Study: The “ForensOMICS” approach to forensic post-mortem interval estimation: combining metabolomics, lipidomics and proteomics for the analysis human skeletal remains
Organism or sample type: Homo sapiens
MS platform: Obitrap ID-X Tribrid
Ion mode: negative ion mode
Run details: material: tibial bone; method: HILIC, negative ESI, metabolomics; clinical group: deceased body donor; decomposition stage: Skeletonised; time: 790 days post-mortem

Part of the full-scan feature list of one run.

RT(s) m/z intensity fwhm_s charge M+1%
106 652.388 5.7e4 6 - -
106 445.244 5.7e4 3 - -
106 441.233 5.6e4 10 - -
106 358.197 5.2e4 7 - -
106 486.292 4.6e4 5 - -
106 423.222 4.6e4 9 - -
106 613.354 4.5e4 6 - -
106 386.129 4.4e4 8 - -
106 508.275 4.4e4 7 - -
106 417.212 4.2e4 3 - -
106 384.247 4.0e4 3 - -
106 567.349 3.9e4 8 - -
106 375.223 3.7e4 5 - -
106 452.286 3.3e4 3 - -
107 413.238 1.2e5 6 - -
107 430.265 9.9e4 5 - -
107 500.307 9.9e4 9 - -
107 420.282 9.9e4 10 - -
107 656.883 8.6e4 6 - -
107 375.273 7.9e4 10 - -
107 367.233 7.1e4 9 - -
107 484.276 6.8e4 9 - -
107 500.271 6.6e4 10 - -
107 409.207 6.0e4 10 - -
107 357.213 5.7e4 9 - -
107 396.260 4.9e4 8 - -
107 583.345 4.1e4 9 - -
107 506.259 4.1e4 10 - -
107 582.878 3.8e4 10 - -
107 475.288 3.1e4 5 - -
107 371.228 9.4e4 8 - -
107 535.364 5.7e4 16 - -
107 402.234 5.4e4 6 - -
107 365.268 5.1e4 10 - -
107 493.317 5.0e4 11 - -
107 453.924 4.8e4 6 - -
107 558.999 4.5e4 7 - -
107 445.228 4.5e4 7 - -
107 656.396 4.3e4 8 - -
107 356.181 3.9e4 8 - -
107 552.310 3.7e4 8 - -
107 363.202 3.7e4 8 - -
107 469.898 3.6e4 7 - -
107 512.307 3.2e4 5 - -
107 508.239 3.2e4 7 - -
108 596.336 7.9e4 7 - -
108 585.359 6.5e4 6 - -
108 786.355 6.0e4 5 - -
108 719.371 4.5e4 9 - -
108 510.292 3.4e4 4 - -
109 380.158 1.2e5 6 - -
109 383.228 1.1e5 9 - -
109 443.249 7.9e4 8 - -
109 557.292 6.1e4 3 - -
109 582.321 5.5e4 12 - -
109 429.269 5.4e4 6 - -
109 664.397 4.8e4 9 - -
109 740.844 8.9e4 9 - -
109 446.904 6.7e4 11 - -
109 728.418 5.8e4 7 - -
109 610.353 5.5e4 10 - -
109 735.064 5.4e4 4 - -
109 724.870 5.4e4 7 - -
109 651.103 5.3e4 5 - -
109 462.878 5.0e4 9 - -
109 501.113 4.8e4 7 - -
109 381.113 4.4e4 5 - -
109 683.396 4.3e4 6 - -
109 373.244 4.3e4 7 - -
109 449.212 4.2e4 7 - -
109 461.259 3.3e4 5 - -
109 413.218 3.1e4 5 - -
109 424.291 2.9e4 5 - -
110 378.916 1.0e5 11 - -
110 425.275 8.9e4 6 - -
110 397.224 8.8e4 8 - -
110 395.228 8.5e4 6 - -
110 583.116 8.0e4 6 - -
110 433.126 7.7e4 8 - -
110 741.380 7.3e4 8 - -
110 422.228 7.3e4 7 - -
110 599.090 7.2e4 4 - -
110 733.339 7.1e4 6 - -
110 712.423 7.0e4 7 - -
110 853.339 6.8e4 7 - -
110 537.302 6.7e4 9 - -
110 441.269 6.3e4 7 - -
110 824.805 6.0e4 8 - -
110 869.313 5.4e4 5 - -
110 643.441 5.3e4 7 - -
110 514.891 5.3e4 9 - -
110 530.865 4.8e4 9 - -
110 623.344 4.7e4 4 - -
110 636.817 4.6e4 8 - -
110 457.265 4.1e4 9 - -
110 493.243 3.9e4 4 - -
110 710.447 3.4e4 9 - -
110 623.450 3.4e4 21 - -
110 530.148 3.2e4 8 - -
110 569.100 2.9e4 5 - -
110 474.852 2.9e4 8 - -
110 383.241 2.7e4 9 - -
110 354.029 2.7e4 6 - -
110 353.199 1.2e5 7 1 32
110 385.244 1.2e5 7 - -
110 697.411 1.1e5 11 1 65
110 565.333 1.1e5 6 - -
110 463.116 9.5e4 5 - -
110 379.209 8.8e4 8 - -
110 649.264 7.7e4 9 - -
110 531.103 7.1e4 5 - -
110 726.438 7.0e4 8 1 49
110 355.233 6.4e4 8 - -
110 480.280 6.2e4 10 - -
110 455.285 6.0e4 6 - -
110 470.296 5.6e4 8 - -
110 482.296 5.4e4 6 - -
110 413.275 5.2e4 9 - -
110 599.318 5.0e4 6 - -
110 772.792 4.7e4 5 - -
110 606.869 4.3e4 4 - -
110 425.238 4.2e4 8 - -
110 377.159 3.8e4 5 - -
110 598.852 3.7e4 9 - -
110 366.201 3.4e4 5 - -
110 563.318 3.2e4 8 - -
110 644.412 3.2e4 5 - -
110 377.233 3.1e4 5 - -
110 464.328 3.0e4 5 - -
110 695.440 2.9e4 5 - -
110 426.306 2.8e4 5 - -
110 423.007 2.7e4 8 - -
110 361.164 2.6e4 8 - -
110 486.867 2.5e4 8 - -
110 570.377 2.4e4 9 - -
111 487.001 1.1e5 6 - -
111 559.022 9.9e4 8 - -
111 756.817 6.4e4 9 - -
111 413.158 5.8e4 4 - -
111 397.280 5.4e4 6 - -
111 801.326 5.3e4 5 - -
111 568.830 4.8e4 6 - -
111 743.382 3.9e4 7 - -
111 406.864 3.3e4 7 - -
111 536.339 3.0e4 8 - -
111 377.002 3.0e4 8 - -
111 611.379 2.8e4 5 - -
112 363.214 7.8e4 11 - -
112 603.259 5.4e4 8 - -
112 704.805 4.8e4 7 - -
112 637.359 3.6e4 7 - -
112 685.428 3.3e4 7 - -
112 666.416 2.7e4 6 - -
112 357.244 2.5e4 3 - -
112 688.830 1.1e5 10 - -
112 394.891 4.3e4 7 - -
112 622.841 3.1e4 2 - -
112 594.841 2.9e4 5 - -
112 746.798 2.8e4 5 - -
112 817.067 2.3e4 5 - -
113 623.375 6.7e4 7 - -
113 500.843 4.6e4 7 - -
113 749.080 4.2e4 6 - -
113 386.228 3.0e4 5 - -
113 477.131 8.2e4 9 - -
113 784.390 3.8e4 7 - -
113 738.398 3.1e4 5 - -
114 740.454 4.7e4 9 - -
114 499.293 3.1e4 7 - -
114 573.397 3.1e4 6 - -
114 801.093 2.8e4 5 - -
114 597.132 8.4e4 9 - -
114 684.427 5.7e4 11 - -
114 665.119 5.2e4 8 - -
114 733.106 3.7e4 5 - -
114 601.394 3.5e4 8 - -
114 638.422 2.8e4 2 - -
114 583.214 2.7e4 9 - -
114 395.052 2.3e4 6 - -
114 373.144 2.3e4 5 - -
114 511.078 2.2e4 6 - -
115 554.383 1.1e5 6 1 32
115 657.457 1.0e5 6 1 46
115 584.339 9.7e4 5 1 36
115 545.118 7.5e4 8 - -
115 359.186 7.2e4 5 - -
115 613.105 6.3e4 10 - -
115 441.250 5.5e4 10 - -
115 530.383 4.4e4 5 - -
115 462.161 4.3e4 9 - -
115 771.542 4.2e4 6 1 61
115 418.131 4.1e4 5 - -
115 361.205 4.0e4 12 - -
115 599.441 4.0e4 5 - -
115 600.373 3.9e4 12 - -
115 624.320 3.9e4 3 - -
115 448.063 3.4e4 14 - -
115 978.627 3.4e4 5 - -
115 729.496 3.3e4 3 - -
115 378.050 3.3e4 5 - -
